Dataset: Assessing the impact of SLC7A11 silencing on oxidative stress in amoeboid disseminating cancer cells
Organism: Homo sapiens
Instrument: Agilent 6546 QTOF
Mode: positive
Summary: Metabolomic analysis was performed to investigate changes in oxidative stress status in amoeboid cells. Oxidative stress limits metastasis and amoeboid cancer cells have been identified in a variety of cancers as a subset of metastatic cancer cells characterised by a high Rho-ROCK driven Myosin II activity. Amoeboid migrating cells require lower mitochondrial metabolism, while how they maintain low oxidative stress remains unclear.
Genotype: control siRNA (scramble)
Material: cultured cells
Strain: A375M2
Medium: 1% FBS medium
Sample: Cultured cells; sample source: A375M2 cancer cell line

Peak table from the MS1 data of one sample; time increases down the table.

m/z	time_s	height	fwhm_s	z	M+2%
988.697	714	1.2e4	8	-	-
989.871	714	1.2e4	7	-	-
1203.127	714	1.1e4	6	2	-
990.052	714	1.1e4	6	-	-
1294.060	714	1.1e4	5	-	-
1054.361	714	1.1e4	5	-	-
1294.440	714	1.1e4	5	-	-
988.817	714	1.1e4	5	-	-
1133.584	714	1.1e4	6	-	-
1292.754	714	1.0e4	7	-	-
1123.451	714	1.0e4	7	1	-
1294.211	714	1.0e4	8	-	-
1204.913	714	9.8e3	6	-	-
1133.453	714	9.6e3	5	-	-
991.288	714	9.4e3	5	-	-
988.464	714	9.4e3	7	-	-
1205.059	714	9.0e3	9	-	-
1063.921	714	8.9e3	9	-	-
1295.828	714	8.8e3	8	-	-
1134.787	714	8.8e3	9	-	-
1400.148	714	8.5e3	6	-	-
1204.839	714	8.4e3	8	-	-
1050.633	714	8.3e3	7	-	-
993.574	714	8.2e3	8	-	-
1206.347	714	7.8e3	5	-	-
1206.476	714	7.1e3	7	-	-
989.004	714	6.8e3	6	-	-
1061.303	714	6.2e3	10	-	-
1120.325	715	2.5e4	6	-	-
1051.741	715	2.3e4	7	-	-
1200.273	715	2.2e4	6	-	-
1121.789	715	2.1e4	7	1	-
1051.614	715	2.0e4	6	-	-
1050.237	715	2.0e4	9	-	-
1121.919	715	2.0e4	7	1	-
1121.588	715	2.0e4	6	-	-
1200.343	715	2.0e4	6	-	-
1121.663	715	1.9e4	8	3	-
1203.271	715	1.9e4	6	-	-
1201.697	715	1.8e4	7	-	-
